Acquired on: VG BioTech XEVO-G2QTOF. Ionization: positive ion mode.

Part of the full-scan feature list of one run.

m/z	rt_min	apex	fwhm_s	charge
1011.475	6.86	6.8e2	0	-
526.220	6.86	3.0e2	1	-
169.978	6.87	3.3e2	1	-
426.306	6.87	2.9e2	3	-
751.377	6.87	3.9e2	1	-
995.539	6.87	3.6e2	1	-
111.521	6.87	3.2e2	1	-
284.111	6.87	3.4e2	1	-
532.314	6.88	5.1e2	1	-
571.339	6.88	2.9e2	1	-
282.607	6.88	5.4e2	1	-
751.392	6.88	3.9e2	1	-
975.569	6.88	5.8e2	1	-
1018.590	6.88	3.9e2	3	-
1014.495	6.89	4.6e2	2	-
305.118	6.89	3.5e2	3	-
533.330	6.89	5.8e2	3	1
415.227	6.89	4.4e2	1	-
506.241	6.89	4.4e2	1	-
691.370	6.89	3.3e2	1	-
282.605	6.89	7.5e2	3	-
996.490	6.89	4.4e2	1	-
515.229	6.89	5.9e2	3	-
452.260	6.89	4.4e2	1	-
1019.592	6.89	4.1e2	2	-
274.620	6.89	3.9e2	2	-
283.629	6.89	3.5e2	1	-
955.521	6.89	3.4e2	4	-
228.193	6.89	3.5e2	1	-
173.097	6.89	2.9e2	1	-
452.251	6.90	4.4e2	4	-
415.219	6.90	3.4e2	1	-
505.314	6.90	4.3e2	1	-
995.477	6.90	4.2e2	1	-
758.366	6.90	4.2e2	2	2
434.239	6.90	5.6e2	3	-
506.231	6.90	4.6e2	1	2
515.730	6.90	3.7e2	1	-
516.229	6.90	4.1e2	2	-
266.630	6.90	4.0e2	3	2
505.297	6.91	6.6e2	3	-
976.547	6.91	5.7e2	1	-
266.158	6.91	3.6e2	1	-
415.232	6.91	3.6e2	1	-
996.521	6.91	5.0e2	2	-
527.227	6.91	4.2e2	3	-
471.267	6.91	6.1e2	1	-
274.615	6.91	4.2e2	1	-
758.356	6.91	4.2e2	1	-
415.226	6.91	3.2e2	1	-
433.228	6.91	5.3e2	1	-
533.336	6.91	4.2e2	1	1
173.097	6.91	3.5e2	1	-
509.247	6.91	3.2e2	3	-
181.122	6.92	4.7e2	2	-
285.107	6.92	3.4e2	1	-
526.231	6.92	6.0e2	2	-
433.246	6.92	5.8e2	1	-
505.305	6.92	6.5e2	2	-
530.309	6.92	4.1e2	4	-
228.196	6.92	3.6e2	2	-
283.626	6.93	3.3e2	1	-
111.522	6.93	3.3e2	1	-
123.076	6.93	2.8e2	1	-
532.343	6.93	6.1e2	1	-
90.505	6.94	2.9e2	2	-
451.239	6.95	3.4e2	1	-
265.155	6.95	3.5e2	1	1
525.218	6.96	3.9e2	1	-
532.335	6.96	3.6e2	2	-
158.154	6.96	6.8e2	3	-
169.978	6.97	2.9e2	1	-
532.319	6.97	4.3e2	1	-
90.505	6.98	3.7e2	1	-
110.020	6.98	4.4e2	5	-
111.521	6.98	3.3e2	2	-
139.987	6.98	3.4e2	4	-
469.252	6.99	2.8e2	0	-
169.975	6.99	4.5e2	1	-
488.303	7.00	4.0e2	2	-
169.978	7.00	3.6e2	0	-
169.084	7.01	3.8e2	1	-
516.334	7.02	3.1e2	2	1
435.254	7.03	3.9e2	2	-
184.982	7.03	3.2e2	1	-
110.020	7.06	4.4e2	3	-
139.988	7.06	3.4e2	1	-
112.022	7.06	4.3e2	1	-
130.966	7.08	2.8e2	2	-
90.504	7.08	2.8e2	3	-
214.091	7.09	3.4e2	0	-
186.956	7.10	2.8e2	2	-
90.506	7.11	3.4e2	2	-
169.977	7.12	3.1e2	2	-
110.019	7.15	5.3e2	1	-
139.986	7.16	4.1e2	1	-
139.989	7.16	4.2e2	1	-
184.986	7.17	4.4e2	5	-
158.957	7.17	6.6e2	1	-
186.955	7.17	2.9e2	3	-
171.102	7.18	3.1e2	2	-
184.987	7.19	4.9e2	1	-
90.505	7.19	3.1e2	1	-
301.180	7.19	3.1e2	1	-
110.019	7.19	4.4e2	1	-
90.503	7.20	3.7e2	1	-
110.018	7.21	3.9e2	2	-
451.244	7.21	3.5e2	1	-
486.284	7.22	3.8e2	1	-
514.319	7.22	6.9e2	1	-
169.976	7.22	3.6e2	4	-
434.241	7.23	4.1e2	1	-
451.246	7.23	6.1e2	1	1
507.211	7.23	3.8e2	1	-
514.314	7.23	6.0e2	1	-
507.218	7.23	4.4e2	2	-
434.234	7.24	3.7e2	1	-
184.983	7.24	3.1e2	2	-
184.986	7.25	4.1e2	5	-
486.278	7.25	3.5e2	1	-
110.021	7.25	3.5e2	2	-
514.326	7.25	4.8e2	1	-
158.960	7.25	7.2e2	3	-
434.246	7.26	3.5e2	1	-
139.988	7.26	2.9e2	1	-
451.246	7.27	2.8e2	1	-
514.309	7.27	2.8e2	3	-
110.020	7.30	4.2e2	2	-
204.139	7.30	2.9e2	1	-
90.505	7.31	4.1e2	1	-
184.983	7.33	2.9e2	1	-
112.520	7.34	3.0e2	1	-
110.017	7.35	2.9e2	2	-
110.020	7.35	3.8e2	6	-
90.506	7.36	3.6e2	2	-
153.127	7.37	3.4e2	0	-
139.990	7.37	3.7e2	1	-
184.985	7.39	5.6e2	2	-
111.521	7.39	3.5e2	1	-
90.508	7.39	3.1e2	2	-
169.976	7.39	2.9e2	1	-
139.987	7.39	3.5e2	7	-
435.250	7.39	7.2e2	1	-
130.966	7.40	2.9e2	3	-
184.980	7.40	2.8e2	2	-
435.257	7.40	5.7e2	2	-
90.509	7.43	3.1e2	1	-
245.079	7.43	5.3e2	1	-
90.506	7.44	4.3e2	1	-
223.096	7.44	5.2e2	2	-
184.989	7.45	4.0e2	1	-
245.079	7.45	4.0e2	2	-
261.058	7.46	3.5e2	1	-
245.076	7.46	3.8e2	1	-
184.985	7.46	3.8e2	3	-
261.053	7.46	4.4e2	3	-
90.507	7.47	2.9e2	1	-
110.019	7.47	3.4e2	2	-
150.029	7.49	4.4e2	2	-
223.100	7.49	2.8e2	1	-
90.506	7.49	3.9e2	1	-
111.521	7.49	3.7e2	3	-
110.022	7.49	2.9e2	1	-
184.986	7.49	4.0e2	3	-
139.987	7.51	3.4e2	3	-
111.522	7.51	3.8e2	1	-
184.982	7.52	4.5e2	3	-
580.326	7.52	3.6e2	1	-
111.518	7.52	3.0e2	1	-
580.317	7.54	3.3e2	1	-
149.018	7.54	2.8e2	1	-
90.507	7.55	3.4e2	2	-
158.959	7.55	5.9e2	1	-
110.018	7.55	3.8e2	1	-
184.985	7.57	4.4e2	3	-
580.324	7.57	4.1e2	2	-
139.986	7.58	3.1e2	4	-
90.505	7.59	4.7e2	1	-
184.985	7.61	5.0e2	6	-
111.520	7.61	2.9e2	2	-
209.064	7.63	3.1e2	1	-
90.506	7.64	4.1e2	1	-
111.522	7.64	3.7e2	1	-
139.988	7.66	3.6e2	3	-
111.521	7.66	5.0e2	1	-
90.507	7.66	3.0e2	0	-
90.505	7.70	4.9e2	1	-
511.190	7.71	3.0e2	3	-
511.205	7.71	3.3e2	2	-
223.988	7.72	3.4e2	2	-
184.985	7.74	4.8e2	2	-
90.507	7.74	3.0e2	1	-
158.961	7.75	6.2e2	9	-
110.019	7.76	4.3e2	1	-
184.985	7.76	6.5e2	1	-
139.988	7.77	4.6e2	4	-
113.016	7.77	2.8e2	1	-
110.020	7.82	3.5e2	3	-
112.520	7.82	3.0e2	2	-
142.121	7.83	3.4e2	1	-
